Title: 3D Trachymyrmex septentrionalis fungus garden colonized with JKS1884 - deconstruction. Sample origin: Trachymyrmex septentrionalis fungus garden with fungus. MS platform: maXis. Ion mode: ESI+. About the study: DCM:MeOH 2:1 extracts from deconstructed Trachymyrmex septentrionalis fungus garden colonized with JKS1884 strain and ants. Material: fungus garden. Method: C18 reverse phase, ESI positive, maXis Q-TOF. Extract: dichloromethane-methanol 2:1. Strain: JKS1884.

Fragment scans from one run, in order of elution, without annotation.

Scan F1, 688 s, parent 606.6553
Intense (over 30%): 606.6527
Faint (up to 5%): 267.2658,268.2620,281.2687,282.2751,282.3136,284.2926,284.3253,285.3333,296.3261,298.3101,323.3272,325.3283,328.3085,328.3451,329.3582,340.3656,352.3946,353.3984,354.3693,356.3865,532.2213,565.4374,567.4517,590.6521,603.3939,604.6376,604.6750

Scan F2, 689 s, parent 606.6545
Intense (over 30%): 606.6558
Faint (up to 5%): 97.1029,123.1179,163.1585,203.1781,267.2678,270.3151,282.3106,284.2926,284.3247,298.3050,322.3366,323.3307,324.3208,328.3536,329.3514,338.3822,352.3839,354.3796,356.3888,370.3683,423.3778,434.3187,590.6573,591.6542,603.6205,604.6395,604.6852

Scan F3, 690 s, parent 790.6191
Intense (over 30%): 722.6265,723.6294
Moderate (5 to 30%): 195.1449,340.2842,420.2662,724.6296
Faint (up to 5%): 120.9881,124.0902,140.1075,164.0303,176.0233,341.2902,495.2466,503.2781,508.5768,708.9521,725.6076

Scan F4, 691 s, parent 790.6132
Intense (over 30%): 722.6292,723.6346
Moderate (5 to 30%): 120.9846,420.2667,723.5672,724.6626
Faint (up to 5%): 196.1292,271.1039,297.0563,301.2128,421.2702

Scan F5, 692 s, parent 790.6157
Intense (over 30%): 722.6261,723.6319
Moderate (5 to 30%): 420.2618,505.3498,724.6387
Faint (up to 5%): 124.0925,251.0911,269.1253,276.2117,335.2503,561.4755,622.0285,634.5195,724.5486

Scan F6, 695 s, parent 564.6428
Intense (over 30%): 564.6434
Faint (up to 5%): 256.2989,282.2759,283.2802,284.3334,310.3092,312.3618,340.3954,562.6262

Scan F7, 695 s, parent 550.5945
Intense (over 30%): 267.2682,284.3334,296.3282
Moderate (5 to 30%): 97.1010,123.1159,152.9868,174.9969,240.2698,255.2731,256.3028,268.2725,270.3142,272.2874,282.2627,282.3112,284.2989,285.3308,297.3384,298.3342,300.3134,301.8591,314.3134,324.3690,339.1754,501.2637,534.6050,548.5846,548.6107

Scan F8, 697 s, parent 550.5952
Intense (over 30%): 267.2651,550.5922
Moderate (5 to 30%): 296.2967,296.3329,314.3009,534.5929,548.6089
Faint (up to 5%): 183.1720,223.0605,225.0426,263.1689,268.2658,269.2780,270.2657,272.2965,280.2836,282.3224,284.3299,297.3383,298.3083,298.3443,300.3239,319.1750,338.3766,352.3860,356.3940,535.5710,548.5598

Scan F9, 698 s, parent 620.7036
Intense (over 30%): 540.0067,620.7073
Moderate (5 to 30%): 282.2764,282.3113,300.2890,300.3262,301.3327,331.9605,353.9548,393.9670,475.9832,477.9954,558.0100,618.6963
Faint (up to 5%): 204.9697,221.1890,245.9489,284.3294,298.3095,341.3860,352.9453,397.9732,414.9671,415.9733,455.9966,540.9976,550.4487,604.6330

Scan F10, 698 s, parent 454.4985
Intense (over 30%): 452.5183
Moderate (5 to 30%): 98.0970,282.3066,284.3294,300.3257,310.3420,329.3602,454.5039
Faint (up to 5%): 198.2121,229.2365,251.1229,254.2821,272.2923,301.3233,328.3560,352.3976,370.2425,410.4412,452.4178

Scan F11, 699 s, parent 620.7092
Intense (over 30%): 620.7039
Moderate (5 to 30%): 282.2804,287.9484,290.9450,300.2914,300.3243,329.9590,393.9770,455.9940,477.9877,540.0116,558.0155,618.6918
Faint (up to 5%): 212.1324,245.9417,270.0144,282.3162,283.9436,297.3443,309.9564,310.3064,338.3657,354.9327,413.9665,415.9669,475.9996,602.6301,618.6039

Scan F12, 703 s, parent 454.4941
Intense (over 30%): 452.5187
Moderate (5 to 30%): 282.3199,283.3208,284.3316,300.3280,328.3541,329.3522,454.4996
Faint (up to 5%): 255.2840,258.2845,272.2899,330.3782,352.3932,367.4034,380.4271,382.3950

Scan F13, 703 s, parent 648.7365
Intense (over 30%): 648.7349
Moderate (5 to 30%): 109.1007,152.0410,185.2268,310.3166,324.3245,328.3448,340.3574,340.3900,606.4871,630.5110,646.6525,646.7117
Faint (up to 5%): 329.3554,356.3530,463.3422

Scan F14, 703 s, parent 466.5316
Intense (over 30%): 466.5314
Moderate (5 to 30%): 127.1111,227.0410,245.0141,254.2843,256.2973,283.3247,300.3286,382.3972,464.5232
Faint (up to 5%): 171.1324,179.0647,242.2843,283.2583,335.0991,354.2232

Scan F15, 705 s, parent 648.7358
Intense (over 30%): 648.7345
Moderate (5 to 30%): 133.1046,160.1741,164.9222,221.0823,252.2703,253.1016,284.3306,328.3502,346.9994,356.3960,363.0561,463.3660,613.4224,646.7068

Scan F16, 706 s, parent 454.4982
Intense (over 30%): 328.3559,452.5168
Moderate (5 to 30%): 156.1695,175.1469,200.2397,201.2430,241.0759,254.2847,256.2968,282.3116,284.3338,300.2880,300.3229,301.3346,310.3496,329.3650,337.1619,338.3834,366.4151,422.4677,452.4710
Faint (up to 5%): 110.0955,173.0165,240.2631,251.1808,268.2890,283.2607,436.4686

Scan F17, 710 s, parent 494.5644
Intense (over 30%): 300.3253,494.5623
Moderate (5 to 30%): 242.2865,301.3275,324.3282,492.5438
Faint (up to 5%): 107.0898,128.9888,133.9739,140.1390,142.9844,159.0078,162.1057,204.0975,226.8881,272.2817,282.3198,283.3121,284.3325,293.1693,323.3309,328.3513,340.3061,340.3942,343.3645,352.3581,357.3788,365.1794

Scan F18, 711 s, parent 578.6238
Intense (over 30%): 578.6210
Moderate (5 to 30%): 282.3131,284.3274,300.3282,576.6441
Faint (up to 5%): 101.0961,107.0907,125.0816,193.0752,239.2444,270.2775,270.3152,271.3143,282.2845,283.1878,295.2935,296.3372,298.3450,299.3058,314.3382,324.3618,325.3628,326.3685,327.3380,338.3774,353.3984,562.6254,576.5891

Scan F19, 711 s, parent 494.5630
Intense (over 30%): 300.3270,494.5631
Moderate (5 to 30%): 301.3250,324.3276,492.5514
Faint (up to 5%): 109.0996,162.1297,242.2771,263.0473,282.3191,284.3318,296.3279,336.3528,338.3502,342.3346,368.4177,476.5037,491.5164

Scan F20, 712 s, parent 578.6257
Intense (over 30%): 578.6331
Moderate (5 to 30%): 270.3198,300.3227,323.3258,576.6412
Faint (up to 5%): 137.0571,239.2386,267.2641,268.3034,271.3092,282.3097,296.3232,297.3347,310.3047,312.3679,324.3605,326.3785,338.3867,340.3883,340.4129,342.3235,352.3564,352.4037,412.3708,503.2243,562.6443,563.6373,575.4206

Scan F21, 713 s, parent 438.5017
Intense (over 30%): 438.5010
Moderate (5 to 30%): 116.9744,140.0760,171.9877,184.2039,191.0069,225.0674,270.3163,309.3288
Faint (up to 5%): 185.2045,321.1752

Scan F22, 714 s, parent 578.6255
Intense (over 30%): 578.6248
Moderate (5 to 30%): 270.3129,296.3267,300.3284,576.6190
Faint (up to 5%): 127.1501,145.9746,156.1726,197.1861,249.2568,282.3111,295.2945,310.3532,312.3642,324.3616,325.3647,326.3791,327.3777,328.3562,338.3449,338.3734,339.1837,341.4036,348.1831,356.3790,369.3538,468.8882,576.6662

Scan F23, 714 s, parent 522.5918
Intense (over 30%): 522.5939
Moderate (5 to 30%): 239.2399,268.2968,270.3151,282.3140,284.3250,296.3293,328.3553,370.3950,520.5782
Faint (up to 5%): 95.0884,111.1203,123.1230,151.1121,155.1445,239.0321,240.2380,256.3043,267.2719,269.3052,310.3520,328.3147,340.4041,342.1012,356.4095,439.8405,443.9583,507.5640

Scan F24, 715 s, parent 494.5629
Intense (over 30%): 300.3262,494.5633
Moderate (5 to 30%): 282.3133
Faint (up to 5%): 95.0541,171.1193,174.9869,186.1914,186.2182,187.0020,212.2274,242.2807,253.3006,264.0554,268.3128,271.3105,284.3329,286.3112,301.3280,323.3267,324.3266,325.2874,328.3600,342.3409,352.3544,352.3968,354.3631,491.4419,492.5415

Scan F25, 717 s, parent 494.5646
Intense (over 30%): 300.3252,494.5617
Faint (up to 5%): 154.1224,228.2319,233.9700,235.0620,241.2701,242.2871,270.3095,282.2824,282.3242,284.3306,293.1765,301.3277,310.2091,323.0466,324.3012,324.3292,336.3608,338.3695,343.3354,343.8250,354.3699,370.3675,397.8059,492.5533

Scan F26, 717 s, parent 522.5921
Intense (over 30%): 522.5886
Moderate (5 to 30%): 239.2389,267.2672,268.2984,270.3089,284.3356,310.3487,328.3530,329.3636,356.3907,370.3972,520.5697
Faint (up to 5%): 109.1038,156.1257,233.0745,240.2664,256.3040,273.2936,284.2968,286.3038,296.3252,297.2790,297.3577,299.3477,324.3470,333.2026,372.3916,439.7702

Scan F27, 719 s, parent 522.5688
Intense (over 30%): 227.0219,239.2334,267.2770,268.2790,268.3043,282.3137,296.3224,297.3332,298.3157,326.3029,328.3552,340.3783,356.3822,370.3979,506.5714,520.5490,520.5898
Moderate (5 to 30%): 181.0885,188.1995,225.2190,237.1479,240.2769,252.2791,256.2882,269.2733,284.3322,310.3565,338.3699

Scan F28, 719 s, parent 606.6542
Intense (over 30%): 606.6534
Moderate (5 to 30%): 296.3316,323.3266,352.3927
Faint (up to 5%): 95.0900,109.1058,130.1629,194.2070,267.2699,268.3039,280.2918,282.3151,283.2794,284.3288,297.3238,298.3160,310.3403,324.3327,328.3099,328.3572,338.3758,340.4047,354.3723,356.4054,372.2419,590.6561,592.5963,604.6538

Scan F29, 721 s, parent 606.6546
Intense (over 30%): 606.6565
Moderate (5 to 30%): 267.2666,296.3288
Faint (up to 5%): 137.1320,268.2842,284.3007,284.3211,285.3268,297.3376,300.3207,311.3352,312.3576,323.3260,328.3525,338.3744,340.3877,341.3960,352.3342,352.3882,354.3756,356.3874,370.3701,437.1976,564.4600,590.6044,590.6512,603.2442,604.6690

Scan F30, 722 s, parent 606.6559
Intense (over 30%): 606.6564
Moderate (5 to 30%): 267.2635,323.3291,604.6683
Faint (up to 5%): 182.0812,183.1767,230.0463,268.2643,282.3064,284.2917,284.3314,295.3103,296.2986,296.3316,298.3570,300.3257,314.2989,328.3564,329.3564,338.3747,339.1988,340.3964,352.3885,354.3752,356.3911,483.5093,590.6589,603.6599

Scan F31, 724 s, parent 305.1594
Intense (over 30%): 305.1578
Moderate (5 to 30%): 164.0409,285.0889,303.1909

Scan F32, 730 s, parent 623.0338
Intense (over 30%): 477.9899,540.0056,558.0142,623.0321
Moderate (5 to 30%): 289.9426,300.3268,331.9541,351.9590,353.9562,373.9616,393.9710,413.9738,415.9726,455.9868,457.9870,475.9890,478.9946,541.0065,620.7029
Faint (up to 5%): 125.9935,269.9326,282.2760,287.9471,291.9378,300.2885,329.9554,352.9521,391.9711

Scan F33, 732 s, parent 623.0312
Intense (over 30%): 477.9888,540.0073,558.0195,623.0316
Moderate (5 to 30%): 269.9365,287.9491,289.9444,309.9510,331.9557,351.9592,393.9690,395.9620,413.9765,415.9709,455.9882,457.9894,475.9923,541.0090,620.7051
Faint (up to 5%): 245.9366,247.9312,274.9300,290.9343,291.9422,311.9475,333.9486,353.9532,559.0163

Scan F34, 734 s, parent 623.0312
Intense (over 30%): 477.9874,540.0067,558.0166,623.0331
Moderate (5 to 30%): 158.9612,204.9752,216.9198,226.9516,289.9421,291.9322,311.9444,331.9587,351.9592,353.9586,373.9673,393.9703,413.9729,415.9720,455.9885,457.9867,475.9953,541.0087,620.7090
Faint (up to 5%): 227.9592,268.9865,290.9254,292.9173,478.9903

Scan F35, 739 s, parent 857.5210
Intense (over 30%): 283.0196
Moderate (5 to 30%): 158.9648,216.9212,218.9215,226.9529,242.9186,284.0232,575.4935,578.5374
Faint (up to 5%): 143.0901,176.0753,200.9528,203.0433,231.9930,240.2495,241.1491,265.0150,301.2094,446.8832,576.5059,577.4998,597.4891,606.8051,629.6953

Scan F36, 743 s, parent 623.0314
Intense (over 30%): 477.9876,540.0056,623.0319
Moderate (5 to 30%): 269.9388,289.9430,331.9519,351.9611,393.9692,413.9766,415.9713,455.9876,457.9851,475.9929,478.9898,541.0064,558.0152
Faint (up to 5%): 274.9316,290.9261,291.9381,333.9472,352.9432,353.9547,391.9749,395.9635,559.0186

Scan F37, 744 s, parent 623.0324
Intense (over 30%): 477.9892,540.0051,623.0323
Moderate (5 to 30%): 289.9420,331.9539,351.9617,353.9533,393.9709,413.9771,415.9727,455.9868,457.9810,475.9914,541.0095,558.0170
Faint (up to 5%): 269.9376,290.9261,311.9452,329.9587,333.9507,373.9610,395.9664,478.9873

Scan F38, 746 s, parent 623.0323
Intense (over 30%): 477.9888,540.0063,623.0316
Moderate (5 to 30%): 289.9430,331.9539,351.9576,393.9700,413.9765,415.9709,455.9864,457.9828,475.9939,541.0115,558.0184
Faint (up to 5%): 125.9910,269.9370,287.9492,291.9388,333.9495,353.9560,373.9614,395.9653,411.9822,478.9907,559.0185

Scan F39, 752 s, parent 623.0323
Intense (over 30%): 477.9895,540.0057,558.0168,623.0318
Moderate (5 to 30%): 269.9390,289.9416,331.9543,351.9587,393.9701,413.9756,415.9719,455.9871,457.9840,475.9926,541.0105
Faint (up to 5%): 287.9468,290.9282,353.9541,373.9644,395.9672,478.9870,559.0190

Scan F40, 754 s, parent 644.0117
Intense (over 30%): 644.0099
Moderate (5 to 30%): 171.0235,181.0178,209.0230,230.8917,232.9273,244.9241,262.9293,266.9113,361.9194,420.9717,426.8424,430.8608,452.8716,462.1566,474.7263,489.7596,492.1695,495.1813,495.8624,575.1072,590.8525,602.0126,602.0514,603.0327,604.0329,619.9733,622.0223

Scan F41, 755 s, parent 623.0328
Intense (over 30%): 477.9888,540.0061,558.0178,623.0323
Moderate (5 to 30%): 289.9437,331.9540,351.9599,353.9556,393.9702,413.9761,415.9722,455.9861,457.9846,475.9939,541.0085
Faint (up to 5%): 125.9929,269.9370,287.9468,290.9284,329.9569,333.9488,373.9645,395.9656,478.9879

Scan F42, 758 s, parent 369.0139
Intense (over 30%): 120.9767,124.0885,145.0502,155.0051,210.9212,250.9368,258.9345,259.9753,270.9614,288.0008,290.9838,309.9541,322.8554,324.8604,338.2145,357.2400,365.1996

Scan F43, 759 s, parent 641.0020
Intense (over 30%): 602.0219
Moderate (5 to 30%): 250.9374,310.8529,393.9742,402.7815,428.9327,434.8537,436.2725,444.7184,447.2159,455.9854,477.3560,492.7045,509.7910,518.0034,518.9991,519.8897,524.4441,538.4744,540.0140,582.0328,603.0300,605.0430,619.6777,622.0244

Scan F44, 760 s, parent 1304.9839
Intense (over 30%): 701.9583,703.9573
Moderate (5 to 30%): 622.0276,683.9486,702.9544,704.9573,705.9934,711.9580,713.9504,1304.9716
Faint (up to 5%): 220.9187,226.8906,226.9841,463.2104,534.9340,684.8875,685.9496,704.2363,711.9995,714.9479,724.9690,725.9903,847.0712,895.5482,918.8460,1029.2683,1248.5167,1285.9059

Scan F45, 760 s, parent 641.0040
Intense (over 30%): 602.0262
Moderate (5 to 30%): 188.9123,310.6693,453.7646,480.8001,497.9946,518.0016,535.2415,540.0123,562.0129,582.0097,603.0234,622.0323,641.0060
Faint (up to 5%): 148.9827,248.9012,266.9086,299.9733,319.9919,331.0113,362.8946,404.8571,456.0102,504.3332,543.0034,569.3900,574.6630,610.0989

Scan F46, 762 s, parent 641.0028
Intense (over 30%): 602.0201
Moderate (5 to 30%): 228.9608,250.9353,437.7581,455.9871,506.2185,518.0078,522.9101,540.0164,582.0189,597.9691,603.0135,622.0383,641.0026
Faint (up to 5%): 190.9183,266.9024,270.9452,330.8427,372.0307,489.7960,498.7355,515.7887,555.8946,562.0194,563.7301,571.3348

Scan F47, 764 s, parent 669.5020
Intense (over 30%): 622.0311
Moderate (5 to 30%): 477.9901,540.0114,602.0255,603.0375,623.0309,641.0050,641.5110,648.9899,649.9893,659.9843
Faint (up to 5%): 251.0557,252.9295,331.0078,331.9874,337.2052,513.7625,541.0078,556.7632,561.9955,582.0223,585.7235,621.9226,622.9727,624.0284,641.4668,651.4830,658.0070

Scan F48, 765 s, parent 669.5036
Intense (over 30%): 622.0340
Moderate (5 to 30%): 540.0057,602.0251,621.9574,623.0363,624.0435,641.0026,641.5038
Faint (up to 5%): 157.1112,282.8798,300.9074,332.2341,449.8262,452.7892,478.0044,539.9594,558.0276,583.0259,583.3139,598.6793,603.0402,623.3250,637.9821,659.9896

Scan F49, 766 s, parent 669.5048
Intense (over 30%): 622.0305
Moderate (5 to 30%): 539.9984,602.0259,623.0341,640.9768,641.0143
Faint (up to 5%): 167.9442,250.9386,309.9505,349.0008,440.1353,455.9889,457.9882,478.9930,488.7360,540.9658,559.8642,561.3450,582.0074,593.9663,600.4487,601.9232,603.0152,615.1182,639.4751,642.0942,649.0067,651.0043

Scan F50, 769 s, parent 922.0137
Intense (over 30%): 622.0285,922.0122
Moderate (5 to 30%): 205.0327,297.2097,300.1629,324.0211,469.4105,500.9032,525.8088,533.2330,555.9466,602.0198,622.9813,623.0507,654.1203,680.6172,693.7157,700.0854,816.6686

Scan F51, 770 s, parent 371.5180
Intense (over 30%): 100.9725,131.9600,138.9884,155.0065,168.0025,204.9761,243.9403,247.9253,270.9756,289.9380,290.9271,311.9481,313.9419,351.9702,352.9418,355.9506
